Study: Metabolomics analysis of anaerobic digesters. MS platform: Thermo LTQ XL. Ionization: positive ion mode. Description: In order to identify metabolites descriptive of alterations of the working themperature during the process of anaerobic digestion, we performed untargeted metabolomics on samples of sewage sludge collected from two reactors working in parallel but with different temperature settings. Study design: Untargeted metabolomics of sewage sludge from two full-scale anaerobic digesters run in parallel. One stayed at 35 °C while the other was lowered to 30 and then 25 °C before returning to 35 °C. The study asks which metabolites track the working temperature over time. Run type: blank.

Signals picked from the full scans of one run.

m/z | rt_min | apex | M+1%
526.430 | 5.65 | 9.9e3 | -
325.072 | 5.66 | 2.9e4 | -
286.108 | 5.68 | 1.6e4 | -
83.060 | 5.68 | 1.5e4 | -
124.087 | 5.68 | 1.1e4 | -
286.097 | 5.68 | 8.5e3 | -
168.068 | 5.69 | 9.9e3 | -
64.015 | 5.71 | 3.4e5 | -
325.073 | 5.72 | 3.6e4 | -
120.966 | 5.72 | 2.9e4 | -
324.061 | 5.72 | 1.3e4 | -
140.001 | 5.76 | 2.9e5 | -
268.098 | 5.76 | 2.5e4 | -
286.100 | 5.76 | 1.1e4 | -
165.109 | 5.79 | 2.0e4 | -
324.061 | 5.79 | 1.6e4 | -
289.114 | 5.80 | 8.0e3 | -
326.067 | 5.82 | 2.8e4 | -
268.096 | 5.82 | 2.5e4 | -
286.106 | 5.82 | 2.0e4 | -
98.975 | 5.82 | 1.5e4 | -
83.060 | 5.82 | 1.4e4 | -
269.099 | 5.82 | 9.9e3 | -
64.015 | 5.88 | 3.4e5 | -
181.028 | 5.89 | 2.4e5 | -
112.050 | 5.89 | 8.7e3 | -
289.112 | 5.92 | 1.3e4 | -
147.076 | 5.94 | 8.1e3 | -
286.119 | 5.95 | 2.5e4 | -
114.893 | 5.95 | 1.3e4 | -
286.107 | 5.97 | 2.2e4 | -
269.101 | 5.97 | 1.3e4 | -
479.960 | 5.97 | 1.1e4 | -
168.960 | 5.98 | 1.1e4 | -
268.103 | 6.00 | 8.8e4 | -
240.090 | 6.00 | 1.1e4 | -
83.060 | 6.01 | 1.3e4 | -
89.079 | 6.01 | 9.2e3 | -
181.028 | 6.03 | 3.6e5 | -
98.975 | 6.03 | 1.9e4 | -
75.099 | 6.03 | 1.6e4 | -
158.981 | 6.03 | 8.8e3 | -
81.988 | 6.04 | 7.5e4 | -
165.109 | 6.04 | 2.4e4 | -
114.091 | 6.04 | 1.6e4 | -
111.020 | 6.04 | 1.5e4 | -
286.107 | 6.06 | 3.5e4 | -
593.201 | 6.06 | 1.1e4 | -
324.075 | 6.06 | 1.0e4 | -
139.990 | 6.06 | 9.4e3 | -
139.991 | 6.06 | 9.2e3 | -
146.093 | 6.06 | 8.3e3 | -
165.113 | 6.07 | 4.3e4 | -
136.061 | 6.07 | 1.5e4 | -
286.127 | 6.07 | 1.0e4 | -
309.098 | 6.07 | 9.5e3 | -
288.110 | 6.09 | 1.3e5 | -
553.208 | 6.09 | 2.9e4 | 49
399.999 | 6.09 | 1.9e4 | -
286.123 | 6.09 | 1.7e4 | -
326.068 | 6.10 | 3.4e4 | -
286.097 | 6.10 | 1.4e4 | -
200.996 | 6.12 | 4.9e4 | -
183.061 | 6.12 | 3.6e4 | -
159.970 | 6.12 | 1.6e4 | -
200.004 | 6.12 | 1.0e4 | -
325.073 | 6.13 | 5.0e4 | -
156.983 | 6.13 | 1.6e4 | -
114.091 | 6.13 | 1.1e4 | -
271.849 | 6.13 | 8.4e3 | -
124.024 | 6.15 | 1.2e4 | -
165.109 | 6.16 | 4.0e4 | -
83.060 | 6.16 | 1.1e4 | -
286.099 | 6.16 | 1.1e4 | -
174.956 | 6.16 | 9.7e3 | -
64.015 | 6.18 | 3.6e5 | -
98.975 | 6.18 | 2.4e4 | -
288.117 | 6.18 | 2.0e4 | -
157.974 | 6.19 | 4.3e4 | -
144.982 | 6.19 | 2.0e4 | -
238.943 | 6.19 | 1.1e4 | -
123.940 | 6.19 | 8.1e3 | -
183.047 | 6.21 | 2.6e4 | -
196.918 | 6.21 | 2.5e4 | -
382.028 | 6.21 | 1.6e4 | -
176.991 | 6.21 | 9.1e3 | -
112.895 | 6.22 | 1.3e5 | -
184.002 | 6.22 | 1.2e4 | -
384.025 | 6.22 | 9.6e3 | -
98.975 | 6.24 | 2.6e4 | -
397.993 | 6.24 | 9.8e3 | -
64.015 | 6.25 | 3.7e5 | -
101.071 | 6.25 | 1.2e5 | -
120.966 | 6.25 | 6.8e4 | -
158.012 | 6.25 | 6.2e4 | -
268.098 | 6.25 | 3.4e4 | -
102.033 | 6.25 | 1.6e4 | -
90.526 | 6.25 | 1.3e4 | -
143.994 | 6.25 | 1.1e4 | -
286.129 | 6.25 | 9.7e3 | -
158.153 | 6.25 | 9.0e3 | -
105.042 | 6.25 | 8.9e3 | -
269.096 | 6.25 | 8.2e3 | -
146.094 | 6.25 | 8.2e3 | -
286.121 | 6.27 | 2.8e4 | -
102.034 | 6.27 | 2.1e4 | -
384.082 | 6.27 | 1.0e4 | -
199.001 | 6.28 | 1.5e5 | -
81.520 | 6.28 | 7.3e4 | -
199.039 | 6.28 | 5.5e4 | -
609.175 | 6.28 | 3.4e4 | -
189.889 | 6.28 | 1.6e4 | -
305.087 | 6.28 | 1.2e4 | -
308.083 | 6.28 | 8.8e3 | -
185.021 | 6.28 | 8.5e3 | -
167.048 | 6.28 | 8.1e3 | -
184.045 | 6.30 | 1.2e4 | -
154.977 | 6.30 | 9.5e3 | -
330.336 | 6.31 | 1.0e4 | -
165.109 | 6.33 | 4.1e4 | -
286.108 | 6.33 | 2.4e4 | -
174.994 | 6.33 | 1.6e4 | -
183.047 | 6.33 | 1.4e4 | -
131.163 | 6.33 | 1.4e4 | -
232.810 | 6.33 | 8.3e3 | -
237.944 | 6.34 | 3.9e4 | -
324.075 | 6.34 | 1.1e4 | -
130.161 | 6.34 | 9.3e3 | -
398.002 | 6.36 | 4.1e4 | -
246.206 | 6.36 | 4.1e4 | -
96.921 | 6.36 | 2.5e4 | -
124.087 | 6.36 | 1.7e4 | -
282.013 | 6.36 | 8.3e3 | -
610.179 | 6.36 | 8.3e3 | -
241.998 | 6.37 | 1.1e4 | -
98.919 | 6.37 | 9.9e3 | -
191.887 | 6.37 | 9.5e3 | -
309.099 | 6.37 | 9.1e3 | -
165.109 | 6.39 | 5.1e4 | -
114.892 | 6.39 | 2.7e4 | -
382.028 | 6.39 | 1.7e4 | -
138.938 | 6.39 | 1.6e4 | -
114.091 | 6.39 | 1.5e4 | -
142.034 | 6.39 | 1.4e4 | -
213.934 | 6.39 | 1.2e4 | -
100.112 | 6.39 | 8.9e3 | -
195.122 | 6.39 | 8.7e3 | -
325.073 | 6.40 | 3.7e4 | -
256.964 | 6.40 | 1.5e4 | -
139.991 | 6.40 | 8.6e3 | -
238.943 | 6.42 | 8.8e3 | -
199.039 | 6.45 | 3.6e4 | -
358.368 | 6.45 | 2.1e4 | -
288.117 | 6.45 | 1.0e4 | -
120.966 | 6.46 | 7.3e4 | -
136.940 | 6.48 | 1.5e5 | -
274.273 | 6.48 | 1.3e4 | -
88.075 | 6.50 | 2.6e5 | 2
124.086 | 6.50 | 1.6e4 | -
406.202 | 6.53 | 8.4e4 | 28
165.109 | 6.53 | 4.9e4 | -
101.071 | 6.54 | 1.6e5 | -
104.992 | 6.54 | 3.8e4 | -
118.086 | 6.59 | 5.4e4 | -
218.943 | 6.59 | 9.4e3 | -
102.034 | 6.62 | 8.6e3 | -
81.988 | 6.63 | 1.9e4 | -
286.107 | 6.63 | 1.1e4 | -
325.068 | 6.65 | 1.0e4 | -
195.122 | 6.66 | 8.1e3 | -
326.378 | 6.68 | 8.1e3 | -
101.071 | 6.69 | 1.2e5 | -
88.075 | 6.71 | 1.8e5 | -
96.921 | 6.71 | 1.6e4 | -
114.091 | 6.76 | 1.1e4 | -
165.109 | 6.83 | 7.5e4 | -
176.139 | 6.88 | 3.4e4 | -
140.001 | 6.89 | 3.8e5 | -
242.284 | 6.89 | 3.2e5 | 11
302.305 | 6.89 | 1.3e4 | -
288.117 | 6.89 | 1.0e4 | -
365.157 | 6.89 | 8.0e3 | -
81.987 | 6.92 | 1.2e4 | -
164.107 | 6.94 | 2.5e4 | -
286.106 | 6.96 | 1.5e4 | -
368.425 | 6.96 | 1.4e4 | -
79.989 | 6.97 | 2.7e5 | -
112.896 | 6.97 | 1.4e4 | -
104.992 | 6.99 | 1.3e4 | -
268.097 | 7.02 | 2.4e4 | -
114.091 | 7.03 | 1.9e4 | -
79.989 | 7.05 | 2.4e5 | -
81.987 | 7.05 | 1.7e4 | -
88.075 | 7.11 | 1.8e5 | 3
123.091 | 7.12 | 1.8e5 | -
200.023 | 7.14 | 2.6e5 | -
274.237 | 7.14 | 1.0e4 | -
149.023 | 7.15 | 9.1e3 | -
79.989 | 7.17 | 2.7e5 | -
204.141 | 7.17 | 1.2e4 | -
286.120 | 7.19 | 2.0e4 | -
98.975 | 7.20 | 1.7e4 | -
146.093 | 7.20 | 1.3e4 | -
286.106 | 7.22 | 1.6e4 | -
155.154 | 7.25 | 1.6e4 | -
268.097 | 7.26 | 3.0e4 | -
120.966 | 7.34 | 1.6e4 | -
390.357 | 7.34 | 9.0e3 | -
99.091 | 7.34 | 8.6e3 | -
81.988 | 7.35 | 1.5e4 | -
81.520 | 7.35 | 8.7e3 | -
286.127 | 7.37 | 9.3e3 | -
268.097 | 7.40 | 2.5e4 | -
98.975 | 7.40 | 2.2e4 | -
164.106 | 7.47 | 2.5e4 | -
326.067 | 7.47 | 2.0e4 | -
114.091 | 7.47 | 1.7e4 | -
159.970 | 7.47 | 8.0e3 | -
146.099 | 7.49 | 8.8e3 | -
79.989 | 7.50 | 2.7e5 | -
268.098 | 7.50 | 2.9e4 | -
288.117 | 7.50 | 1.4e4 | -
146.093 | 7.50 | 1.1e4 | -
246.206 | 7.52 | 6.2e4 | -
286.129 | 7.52 | 1.1e4 | -
269.106 | 7.52 | 1.1e4 | -
435.250 | 7.52 | 1.0e4 | -
278.955 | 7.52 | 9.2e3 | -
310.092 | 7.52 | 9.0e3 | -
325.073 | 7.53 | 3.1e4 | -
289.114 | 7.53 | 8.8e3 | -
309.098 | 7.55 | 8.8e3 | -
123.091 | 7.57 | 3.3e5 | -
101.071 | 7.57 | 1.5e5 | -
120.966 | 7.57 | 2.2e4 | -
104.992 | 7.58 | 1.1e4 | -
140.004 | 7.58 | 1.0e4 | -
247.210 | 7.60 | 8.0e3 | -
146.094 | 7.61 | 8.6e3 | -
164.107 | 7.63 | 3.3e4 | -
286.106 | 7.63 | 2.4e4 | -
101.071 | 7.64 | 1.6e5 | -
98.975 | 7.64 | 2.0e4 | -
81.987 | 7.64 | 1.3e4 | -
181.028 | 7.66 | 3.7e5 | -
164.102 | 7.66 | 8.9e3 | -
79.989 | 7.67 | 2.9e5 | -
88.075 | 7.69 | 1.8e5 | -
225.134 | 7.69 | 9.5e3 | -
60.044 | 7.70 | 1.3e5 | -
197.165 | 7.70 | 8.3e3 | -
288.117 | 7.72 | 1.6e4 | -
309.098 | 7.72 | 1.0e4 | -
155.154 | 7.73 | 2.5e4 | -
98.975 | 7.73 | 1.5e4 | -
81.988 | 7.75 | 1.6e4 | -
59.061 | 7.76 | 1.3e4 | -
262.201 | 7.76 | 8.4e3 | -
79.989 | 7.79 | 3.1e5 | -
146.094 | 7.81 | 1.2e4 | -
268.097 | 7.84 | 1.1e5 | -
192.141 | 7.84 | 9.3e4 | -
286.106 | 7.84 | 3.1e4 | -
288.117 | 7.84 | 3.1e4 | -
151.096 | 7.84 | 1.8e4 | -
309.098 | 7.84 | 1.6e4 | -
211.505 | 7.84 | 1.2e4 | -
139.991 | 7.84 | 1.2e4 | -
286.097 | 7.84 | 1.1e4 | -
166.051 | 7.84 | 9.7e3 | -
104.107 | 7.84 | 9.1e3 | -
164.094 | 7.84 | 8.8e3 | -
194.789 | 7.84 | 8.8e3 | -
346.051 | 7.84 | 8.7e3 | -
289.113 | 7.85 | 1.6e4 | -
165.109 | 7.87 | 1.2e5 | 5
164.113 | 7.87 | 4.9e4 | -
286.119 | 7.87 | 4.3e4 | -
286.121 | 7.87 | 3.9e4 | -
59.059 | 7.87 | 2.0e4 | -
79.989 | 7.88 | 3.0e5 | -
286.107 | 7.88 | 4.8e4 | -
286.099 | 7.88 | 1.5e4 | -
74.097 | 7.88 | 1.3e4 | -
74.095 | 7.88 | 1.3e4 | -
200.019 | 7.88 | 9.4e3 | -
164.171 | 7.88 | 9.1e3 | -
164.116 | 7.90 | 1.5e4 | -
286.093 | 7.90 | 8.8e3 | -
118.086 | 7.91 | 6.1e4 | -
124.087 | 7.91 | 1.1e4 | -
164.079 | 7.94 | 9.3e3 | -
286.101 | 7.96 | 1.2e4 | -
139.990 | 7.96 | 1.0e4 | -
88.075 | 7.97 | 1.8e5 | -
326.067 | 7.97 | 3.7e4 | -
98.975 | 7.99 | 2.5e4 | -
181.028 | 8.00 | 3.2e5 | -
326.067 | 8.00 | 4.3e4 | -
254.157 | 8.00 | 9.3e3 | -
286.105 | 8.02 | 2.8e4 | -
263.178 | 8.02 | 1.0e4 | -
109.076 | 8.03 | 8.5e3 | -
158.984 | 8.05 | 1.1e4 | -
479.276 | 8.05 | 8.4e3 | -
165.109 | 8.08 | 1.2e5 | -
64.015 | 8.08 | 6.7e4 | -
98.975 | 8.08 | 2.8e4 | -
235.943 | 8.08 | 8.4e3 | -
391.284 | 8.08 | 8.4e3 | -
553.208 | 8.09 | 2.0e4 | -
74.095 | 8.09 | 8.7e3 | -
269.106 | 8.11 | 1.1e4 | -
79.989 | 8.12 | 2.9e5 | -
269.097 | 8.15 | 1.1e4 | -
270.099 | 8.15 | 8.0e3 | -
75.099 | 8.17 | 1.3e4 | -
214.083 | 8.17 | 1.2e4 | -
146.093 | 8.18 | 2.0e4 | -
286.132 | 8.18 | 1.3e4 | -
60.044 | 8.20 | 1.3e5 | -
164.080 | 8.21 | 1.1e4 | -
286.183 | 8.21 | 8.3e3 | -
286.044 | 8.21 | 8.1e3 | -
192.141 | 8.23 | 8.9e4 | -
139.999 | 8.23 | 1.4e4 | -
241.998 | 8.23 | 8.0e3 | -
165.109 | 8.24 | 1.3e5 | 8
164.103 | 8.24 | 2.2e4 | -
286.127 | 8.24 | 1.2e4 | -
269.106 | 8.24 | 1.0e4 | -
198.950 | 8.24 | 8.3e3 | -
236.945 | 8.26 | 1.6e4 | -
81.987 | 8.27 | 1.2e4 | -
286.254 | 8.27 | 1.0e4 | -
479.277 | 8.27 | 9.5e3 | -
192.141 | 8.29 | 1.0e5 | -
99.092 | 8.29 | 1.6e4 | -
204.015 | 8.29 | 1.3e4 | -
338.967 | 8.29 | 1.2e4 | -
286.089 | 8.29 | 8.1e3 | -
165.109 | 8.30 | 1.6e5 | 7
64.015 | 8.30 | 6.4e4 | -
406.202 | 8.30 | 1.0e4 | -
435.250 | 8.30 | 9.2e3 | -
158.996 | 8.32 | 1.8e5 | -
200.018 | 8.32 | 1.2e4 | -
611.172 | 8.32 | 1.0e4 | -
139.990 | 8.32 | 9.9e3 | -
158.153 | 8.32 | 9.7e3 | -
286.136 | 8.32 | 9.4e3 | -
81.044 | 8.32 | 8.2e3 | -
286.107 | 8.33 | 6.8e4 | 7
286.121 | 8.33 | 5.8e4 | -
289.113 | 8.33 | 2.1e4 | -
178.122 | 8.33 | 1.8e4 | -
222.005 | 8.33 | 9.5e3 | -
123.091 | 8.35 | 2.3e5 | -
288.121 | 8.36 | 1.2e4 | -
165.115 | 8.36 | 9.0e3 | -
270.100 | 8.36 | 8.9e3 | -
288.117 | 8.42 | 2.6e4 | -
124.095 | 8.42 | 1.6e4 | -
99.091 | 8.42 | 1.4e4 | -
164.118 | 8.42 | 1.1e4 | -
278.955 | 8.42 | 9.9e3 | -
165.109 | 8.44 | 1.4e5 | -
324.076 | 8.45 | 1.5e4 | -
286.099 | 8.47 | 1.8e4 | -
287.121 | 8.47 | 1.0e4 | -
100.112 | 8.47 | 9.3e3 | -
267.160 | 8.47 | 8.4e3 | -
286.107 | 8.48 | 4.8e4 | -
326.067 | 8.48 | 4.8e4 | -
286.124 | 8.48 | 2.8e4 | -
200.027 | 8.48 | 1.3e4 | -
158.996 | 8.50 | 2.5e5 | 3
266.157 | 8.51 | 3.8e4 | -
362.025 | 8.51 | 1.0e4 | -
286.128 | 8.56 | 1.7e4 | -
185.021 | 8.56 | 8.2e3 | -
109.076 | 8.57 | 8.8e3 | -
162.989 | 8.57 | 8.5e3 | -
326.068 | 8.59 | 5.9e4 | -
118.086 | 8.59 | 4.3e4 | -
325.073 | 8.60 | 7.9e4 | -
268.097 | 8.60 | 5.8e4 | -
79.989 | 8.62 | 3.8e5 | -
164.106 | 8.62 | 4.9e4 | -
196.906 | 8.62 | 1.1e4 | -
146.095 | 8.62 | 1.1e4 | -
100.112 | 8.62 | 1.0e4 | -
158.986 | 8.62 | 9.7e3 | -
64.015 | 8.63 | 8.0e4 | -
286.105 | 8.63 | 4.4e4 | -
324.078 | 8.63 | 1.4e4 | -
130.161 | 8.63 | 9.9e3 | -
150.094 | 8.63 | 9.1e3 | -
60.044 | 8.65 | 1.7e5 | -
158.012 | 8.65 | 8.3e4 | -
